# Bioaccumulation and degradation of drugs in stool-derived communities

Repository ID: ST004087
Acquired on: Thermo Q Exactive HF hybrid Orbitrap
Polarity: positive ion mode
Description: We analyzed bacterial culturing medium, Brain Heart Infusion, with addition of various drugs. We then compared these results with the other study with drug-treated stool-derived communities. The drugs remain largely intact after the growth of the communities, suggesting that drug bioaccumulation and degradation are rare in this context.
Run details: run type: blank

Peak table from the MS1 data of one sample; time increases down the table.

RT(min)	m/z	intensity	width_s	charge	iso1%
2.73	227.1390	3.9e4	5	-	-
2.73	198.1337	3.8e4	18	-	-
2.73	314.9410	3.5e4	4	-	-
2.73	184.8888	3.5e4	4	-	-
2.73	134.1088	3.0e4	5	-	-
2.73	151.1118	2.8e4	3	-	-
2.73	242.2841	2.8e4	5	-	-
2.74	233.2294	8.3e4	2	-	-
2.74	228.2322	5.6e4	18	-	-
2.74	139.0500	5.6e4	5	-	-
2.74	152.1281	4.8e4	7	-	-
2.74	120.0034	4.6e4	2	-	-
2.74	197.9461	4.5e4	2	-	-
2.74	242.8731	4.4e4	5	-	-
2.74	112.0872	4.4e4	7	-	-
2.74	159.1209	3.7e4	6	-	-
2.74	184.1331	3.4e4	3	-	-
2.74	244.1908	3.3e4	5	-	-
2.74	152.0705	3.2e4	2	-	-
2.74	127.0503	2.6e4	3	-	-
2.75	261.9173	1.3e5	6	-	-
2.75	328.8921	6.9e4	5	-	-
2.75	169.9774	5.9e4	11	-	-
2.75	462.1470	4.7e4	4	-	-
2.75	167.1009	3.9e4	5	-	-
2.75	211.9464	3.7e4	5	-	-
2.75	173.1285	3.2e4	5	-	-
2.75	107.0494	2.7e4	4	-	-
2.75	60.0449	6.8e5	2	-	-
2.75	277.9102	1.4e5	13	-	-
2.75	91.0545	1.3e5	4	-	-
2.75	193.9302	5.6e4	5	-	-
2.75	236.9569	5.1e4	4	-	-
2.75	163.0947	3.9e4	16	-	-
2.75	208.1907	3.3e4	5	-	-
2.76	77.0395	1.6e5	6	-	-
2.76	196.1802	1.3e5	27	-	-
2.76	252.1440	1.0e5	2	-	-
2.76	236.9069	8.7e4	6	-	-
2.76	348.0703	8.0e4	4	-	-
2.76	368.8848	7.3e4	4	-	-
2.76	181.1335	6.0e4	6	-	-
2.76	345.8975	5.0e4	5	-	-
2.76	153.0659	4.9e4	18	-	-
2.76	433.3312	4.0e4	10	-	-
2.76	330.9160	3.9e4	5	-	-
2.76	188.1069	3.6e4	5	-	-
2.76	128.0820	3.3e4	5	-	-
2.76	327.0781	3.1e4	4	-	-
2.77	100.0760	8.3e5	3	-	-
2.77	207.1241	1.9e5	22	-	-
2.77	196.1593	1.3e5	18	-	-
2.77	206.0668	4.9e4	4	-	-
2.77	310.8601	3.8e4	5	-	-
2.77	197.1008	2.7e4	2	-	-
2.78	218.0672	1.4e5	2	-	-
2.78	166.0533	5.3e4	2	-	-
2.78	219.1573	4.6e4	7	-	-
2.78	220.8911	4.5e4	5	-	-
2.78	221.1536	3.9e4	5	-	-
2.78	228.1051	3.3e4	4	-	-
2.78	88.1125	1.0e6	4	-	-
2.78	196.0855	5.2e5	3	-	-
2.78	225.1687	1.7e5	3	-	-
2.78	173.0973	1.3e5	2	-	-
2.78	105.0338	5.6e4	12	-	-
2.78	150.0138	5.3e4	2	-	-
2.78	80.0210	3.6e4	3	-	-
2.78	249.2060	3.2e4	3	-	-
2.79	106.0501	3.3e5	3	-	-
2.79	196.0719	1.3e5	2	-	-
2.79	123.0918	5.2e4	7	-	-
2.79	158.0965	4.6e4	22	-	-
2.79	199.1441	4.2e4	4	-	-
2.80	104.0709	1.0e6	7	-	-
2.80	174.0899	8.2e5	2	-	-
2.80	280.0921	4.0e5	2	-	-
2.80	151.1015	4.0e5	2	-	-
2.80	208.9935	3.4e5	2	-	-
2.80	230.9755	3.0e5	3	-	-
2.80	134.0741	2.4e5	3	-	-
2.80	89.0761	1.6e5	2	-	-
2.80	283.0758	1.5e5	2	-	-
2.80	88.0697	1.5e5	2	-	-
2.80	132.0738	7.8e4	32	-	-
2.80	210.9937	7.5e4	2	-	-
2.80	198.1237	7.3e4	3	-	-
2.80	129.1387	5.6e4	8	-	-
2.80	301.9915	4.9e4	2	-	-
2.80	250.0200	4.6e4	3	-	-
2.80	322.1868	4.1e4	2	-	-
2.80	125.0711	9.7e5	10	-	-
2.80	108.0627	6.3e5	2	-	-
2.80	271.0495	6.1e5	2	-	-
2.80	293.0313	4.1e5	2	-	-
2.80	288.2030	2.7e5	3	-	-
2.80	244.1293	2.1e5	2	-	-
2.80	204.0146	1.7e5	2	-	-
2.80	270.0420	1.7e5	2	-	-
2.80	260.9649	1.6e5	2	-	-
2.80	214.0315	1.6e5	18	-	-
2.80	77.0394	1.5e5	2	-	-
2.80	282.9469	1.5e5	2	-	-
2.80	162.0761	1.4e5	5	-	-
2.80	269.1608	1.3e5	2	-	-
2.80	198.1691	1.1e5	3	-	-
2.80	255.1450	1.0e5	3	-	-
2.80	292.0242	9.5e4	2	-	-
2.80	273.0497	7.6e4	2	-	-
2.80	366.2138	7.5e4	2	-	-
2.80	221.1383	6.4e4	7	-	-
2.80	112.1123	5.3e4	8	-	-
2.80	115.0755	5.3e4	23	-	-
2.80	328.0116	4.6e4	3	-	-
2.80	229.1183	4.6e4	5	-	-
2.81	146.1652	7.7e5	8	1	11
2.81	87.0635	7.6e5	1	-	-
2.81	130.0500	5.7e5	4	-	-
2.81	260.1968	4.1e5	2	-	-
2.81	155.0427	3.2e5	2	-	-
2.81	229.1295	1.4e5	2	-	-
2.81	294.1813	1.3e5	2	-	-
2.81	332.0232	8.1e4	2	-	-
2.81	284.1717	8.0e4	2	-	-
2.81	310.0412	7.9e4	2	-	-
2.81	182.0924	6.8e4	3	-	-
2.81	246.1561	6.1e4	3	-	-
2.81	361.0190	5.3e4	2	-	-
2.81	215.1180	4.7e4	28	-	-
2.81	235.1689	3.6e4	4	-	-
2.82	105.0741	7.1e5	2	-	-
2.82	173.0612	5.3e5	2	-	-
2.82	313.0599	4.6e5	2	-	-
2.82	335.0419	3.0e5	2	-	-
2.82	132.0626	2.0e5	2	-	-
2.82	397.2195	1.7e5	2	-	-
2.82	315.0018	1.3e5	2	-	-
2.82	132.0963	1.2e5	15	-	-
2.82	186.1853	6.6e4	9	-	-
2.82	157.0801	4.9e4	2	-	-
2.82	139.0501	4.8e4	5	-	-
2.82	214.1171	4.4e4	5	-	-
2.82	212.0918	4.0e4	13	-	-
2.82	128.9509	3.9e4	6	-	-
2.82	232.1137	3.5e4	8	-	-
2.82	140.0819	3.2e4	3	-	-
2.82	198.2349	2.8e4	5	-	-
2.82	150.0730	9.2e5	2	-	-
2.82	195.0432	7.8e5	2	-	-
2.82	86.0573	6.0e5	2	-	-
2.82	377.0525	2.8e5	2	-	-
2.82	246.0252	2.6e5	2	-	-
2.82	355.0705	2.2e5	2	-	-
2.82	293.0201	1.9e5	2	-	-
2.82	251.0041	1.3e5	2	-	-
2.82	302.9755	1.3e5	2	-	-
2.82	367.0972	1.2e5	2	-	-
2.82	294.9680	1.2e5	2	-	-
2.82	153.0916	9.1e4	3	-	-
2.82	189.0869	9.0e4	2	-	-
2.82	192.0244	8.4e4	4	-	-
2.82	230.1136	6.9e4	3	-	-
2.82	132.1309	6.2e4	16	-	-
2.82	260.1242	5.2e4	2	-	-
2.82	172.0968	4.9e4	6	-	-
2.82	92.0709	4.7e4	3	-	-
2.82	219.0977	4.5e4	3	-	-
2.82	301.1409	4.2e4	8	-	-
2.82	224.0117	3.3e4	3	-	-
2.83	100.0760	9.2e5	4	-	-
2.83	183.1467	2.7e5	2	-	-
2.83	272.9858	1.9e5	2	-	-
2.83	324.9575	1.7e5	2	-	-
2.83	77.0394	1.6e5	2	-	-
2.83	196.1803	1.4e5	9	-	-
2.83	168.0767	1.3e5	6	-	-
2.83	245.1285	6.9e4	12	-	-
2.83	217.0251	6.9e4	2	-	-
2.83	176.1029	6.5e4	2	-	-
2.83	171.1380	4.5e4	10	-	-
2.83	271.9785	4.5e4	3	-	-
2.83	249.1345	4.4e4	5	-	-
2.83	170.0274	3.3e4	5	-	-
2.83	344.0024	3.3e4	2	-	-
2.84	88.1125	1.0e6	4	-	-
2.84	216.1383	7.2e4	33	-	-
2.84	159.1208	4.2e4	7	-	-
2.84	107.0494	3.9e4	3	-	-
2.84	76.0761	3.4e4	5	-	-
2.84	79.0345	3.0e4	5	-	-
2.85	196.2188	7.5e4	25	-	-
2.85	328.9155	5.8e4	5	-	-
2.85	168.9195	4.5e4	4	-	-
2.85	80.0210	3.3e4	2	-	-
2.85	91.0546	1.3e5	5	-	-
2.85	214.1052	1.2e5	7	-	-
2.85	132.1079	1.2e5	12	-	-
2.85	214.0701	9.6e4	5	-	-
2.85	196.1534	5.8e4	8	-	-
2.85	236.9068	5.8e4	5	-	-
2.85	196.1843	5.7e4	7	-	-
2.85	132.0926	5.3e4	7	-	-
2.85	123.0806	4.3e4	22	-	-
2.85	152.0707	3.8e4	8	-	-
2.85	244.1908	3.4e4	4	-	-
2.85	188.1071	3.1e4	4	-	-
2.86	304.8938	1.1e5	4	-	-
2.86	158.9642	7.4e4	5	-	-
2.86	201.9911	5.9e4	4	-	-
2.86	171.0764	5.4e4	8	-	-
2.86	287.9802	5.1e4	4	-	-
2.86	165.1133	4.3e4	8	-	-
2.86	196.9417	4.0e4	4	-	-
2.87	60.0449	7.9e5	7	-	-
2.87	90.9770	1.8e5	5	-	-
2.87	214.1461	1.5e5	11	-	-
2.87	365.1055	1.2e5	2	-	-
2.87	132.1293	7.5e4	15	-	-
2.87	226.9514	6.2e4	4	-	-
2.87	242.8731	6.1e4	6	-	-
2.87	177.0547	5.0e4	5	-	-
2.87	139.0500	4.9e4	3	-	-
2.87	185.1285	4.6e4	23	-	-
2.87	199.9753	5.8e4	5	-	-
2.87	206.1521	5.1e4	2	-	-
2.87	169.9774	5.0e4	4	-	-
2.87	104.1073	4.7e4	3	-	-
2.87	183.1017	4.2e4	4	-	-
2.87	287.8891	3.9e4	4	-	-
2.87	80.9483	3.8e4	4	-	-
2.87	211.0616	3.7e4	3	-	-
2.87	238.9073	3.4e4	3	-	-
2.88	184.0733	2.0e5	4	-	-
2.88	236.9983	1.6e5	9	-	-
2.88	209.9460	1.6e5	5	-	-
2.88	214.0738	1.2e5	13	-	-
2.88	274.1874	1.1e5	3	-	-
2.88	139.9633	4.9e4	6	-	-
2.88	310.8604	4.6e4	4	-	-
2.88	181.0971	4.0e4	2	-	-
2.88	151.0354	3.9e4	7	-	-
2.88	145.1224	3.8e4	7	-	-
2.88	119.0835	3.8e4	4	-	-
2.89	178.0087	1.1e5	3	-	-
2.89	132.0961	1.1e5	10	-	-
2.89	214.0702	8.6e4	2	-	-
2.89	200.1920	6.4e4	25	-	-
2.89	196.1553	4.2e4	5	-	-
2.89	462.1466	3.6e4	3	-	-
2.89	366.9123	3.2e4	4	-	-
2.89	88.1125	9.2e5	10	-	-
2.89	164.9300	2.6e5	6	-	-
2.89	60.0813	5.2e4	6	-	-
2.89	246.1812	5.1e4	5	-	-
2.89	288.8783	4.8e4	5	-	-
2.89	251.8889	4.4e4	5	-	-
2.89	108.0739	4.2e4	10	-	-
2.89	283.8763	3.7e4	4	-	-
2.89	199.1441	3.4e4	3	-	-
2.89	252.1809	2.8e4	5	-	-
2.90	77.0395	2.0e5	5	-	-
2.90	214.1090	1.1e5	9	-	-
2.90	196.1611	1.1e5	2	-	-
2.90	220.8909	1.1e5	5	-	-
2.90	690.3410	8.3e4	3	3	142
2.90	189.1598	6.2e4	2	-	-
2.90	307.9228	5.2e4	2	-	-
2.90	646.6605	5.0e4	2	3	155
2.90	238.9014	4.3e4	3	-	-
2.90	105.0338	4.3e4	5	-	-
2.90	297.9675	4.2e4	2	-	-
2.91	134.0449	6.5e5	4	1	4
2.91	261.9174	2.3e5	7	-	-
2.91	178.0587	1.1e5	3	-	-
2.91	340.8499	7.7e4	5	-	-
2.91	285.9411	6.1e4	2	-	-
2.91	95.0859	5.4e4	18	-	-
2.91	388.3421	4.9e4	25	-	-
2.91	116.0344	4.8e4	3	-	-
2.91	265.2385	3.9e4	2	-	-
2.91	221.1535	3.4e4	5	-	-
2.92	234.9565	4.6e5	5	-	-
2.92	262.9069	3.7e5	4	-	-
2.92	158.9222	7.1e4	3	-	-
2.92	211.9405	6.9e4	5	-	-
2.92	238.9521	6.8e4	5	-	-
2.92	74.0242	5.6e4	2	-	-
2.92	362.8318	5.2e4	5	-	-
2.92	324.0589	4.4e4	3	-	-
2.92	138.0550	4.2e4	3	-	-
2.92	191.1277	4.1e4	3	-	-
2.92	354.9154	4.1e4	3	-	-
2.92	228.1344	3.2e4	3	-	-
2.92	291.9069	5.3e5	3	-	-
2.92	370.8394	3.1e5	2	-	-
2.92	240.9250	2.9e5	3	-	-
2.92	313.8890	2.6e5	4	-	-
2.92	132.1053	2.3e5	3	-	-
2.92	348.8574	2.1e5	2	-	-
2.92	193.9301	1.7e5	5	-	-
2.92	392.8211	1.5e5	2	-	-
2.92	389.8841	1.3e5	2	-	-
2.92	174.0874	1.2e5	2	-	-
2.92	360.8839	1.2e5	2	-	-
2.92	215.0162	1.0e5	3	-	-
2.92	272.8626	9.3e4	3	-	-
2.92	268.1035	8.9e4	3	-	-
2.92	382.8659	8.9e4	3	-	-
2.92	458.8611	8.6e4	2	-	-
2.92	132.1098	8.2e4	6	-	-
2.92	206.0668	4.2e4	5	-	-
2.92	282.1184	4.0e4	4	-	-
2.92	309.2272	3.6e4	3	-	-
2.92	198.1339	3.4e4	4	-	-
2.92	198.2368	3.0e4	7	-	-
2.93	332.9334	2.9e5	3	-	-
2.93	411.8658	2.0e5	2	-	-
2.93	197.1010	1.4e5	5	-	-
2.93	226.0823	1.4e5	2	-	-
2.93	233.1244	1.3e5	9	-	-
2.93	490.7980	1.1e5	2	-	-
2.93	295.0780	1.1e5	2	-	-
2.93	338.9018	8.9e4	2	-	-
2.93	178.0710	8.4e4	2	-	-
2.93	192.0867	8.4e4	2	-	-
2.93	293.9074	8.2e4	2	-	-
2.93	139.0503	6.2e4	4	-	-
2.93	196.1558	5.9e4	2	-	-
2.93	137.0710	5.5e4	16	-	-
2.93	184.0605	5.3e4	4	-	-
2.93	167.1180	4.5e4	21	-	-
2.93	107.0606	3.9e4	3	-	-
2.93	236.1128	3.8e4	6	-	-
2.93	228.0978	3.6e4	2	-	-
2.93	158.9611	3.3e4	3	-	-
2.93	75.0558	2.8e4	5	-	-
2.94	110.0715	4.2e5	4	-	-
2.94	227.1138	1.1e5	5	-	-
2.94	112.0508	9.3e4	9	-	-
2.94	112.0396	5.4e4	12	-	-
2.94	328.0115	5.1e4	5	-	-
2.94	169.0945	2.0e5	3	-	-
2.95	60.0449	1.0e6	9	-	-
2.95	100.0760	9.5e5	13	-	-
2.95	204.1450	8.7e5	2	-	-
2.95	302.1218	6.5e5	2	-	-
2.95	92.1310	5.6e5	1	-	-
2.95	77.0395	2.5e5	7	-	-
2.95	324.1038	2.0e5	2	-	-
2.95	214.0338	1.9e5	4	-	-
2.95	203.1388	1.9e5	2	-	-
2.95	77.1098	1.5e5	2	-	-
2.95	215.1180	7.4e4	3	-	-
2.95	196.2197	6.8e4	20	-	-
2.95	197.1675	6.3e4	12	-	-
2.95	304.2485	6.1e4	5	-	-
2.95	119.0848	5.9e4	11	-	-
2.95	73.0653	5.0e4	31	-	-
2.96	180.1504	7.9e5	2	-	-
2.96	137.1415	4.1e5	2	-	-
2.96	165.1364	3.0e5	2	-	-
2.96	176.1159	2.1e5	3	-	-
2.96	181.4763	1.4e5	2	-	-
2.96	170.0965	6.2e4	20	-	-
2.96	235.1691	5.9e4	5	-	-
2.96	84.0812	7.8e5	4	-	-
2.96	307.0592	2.5e5	2	-	-
2.96	329.0412	1.8e5	2	-	-
2.96	182.8533	1.7e5	2	-	-
2.96	461.2149	1.5e5	2	-	-
2.96	122.1085	1.4e5	2	-	-
2.96	395.0809	1.1e5	2	-	-
2.96	132.0740	8.2e4	10	-	-
2.97	90.1188	6.7e5	2	-	-
2.97	137.1524	5.4e5	2	-	-
2.97	137.1302	5.2e5	2	-	-
2.97	156.1603	4.6e5	2	-	-
2.97	246.1561	4.4e5	3	-	-
2.97	309.3188	4.3e5	2	-	-
2.97	363.2379	2.9e5	2	-	-
2.97	199.1269	2.8e5	2	-	-
2.97	255.0879	2.8e5	2	-	-
2.97	297.1038	2.5e5	2	-	-
2.97	257.2336	2.5e5	3	-	-
2.97	129.1023	2.0e5	4	-	-
2.97	275.1219	1.9e5	2	-	-
2.97	129.1206	1.3e5	4	-	-
2.97	109.1578	8.9e4	2	-	-
2.97	196.1205	8.4e4	10	-	-
2.97	318.1297	6.3e4	7	-	-
2.97	207.1590	5.9e4	6	-	-
2.97	167.0815	5.7e4	15	-	-
2.97	120.0907	5.3e4	15	-	-
2.98	123.1147	9.2e5	2	-	-
2.98	133.0972	6.2e5	2	-	-
2.98	309.0596	2.3e5	2	-	-
2.98	122.1306	2.2e5	2	-	-
2.98	139.1349	2.1e5	2	-	-
2.98	365.2382	1.3e5	2	-	-
2.98	213.0982	1.2e5	3	-	-
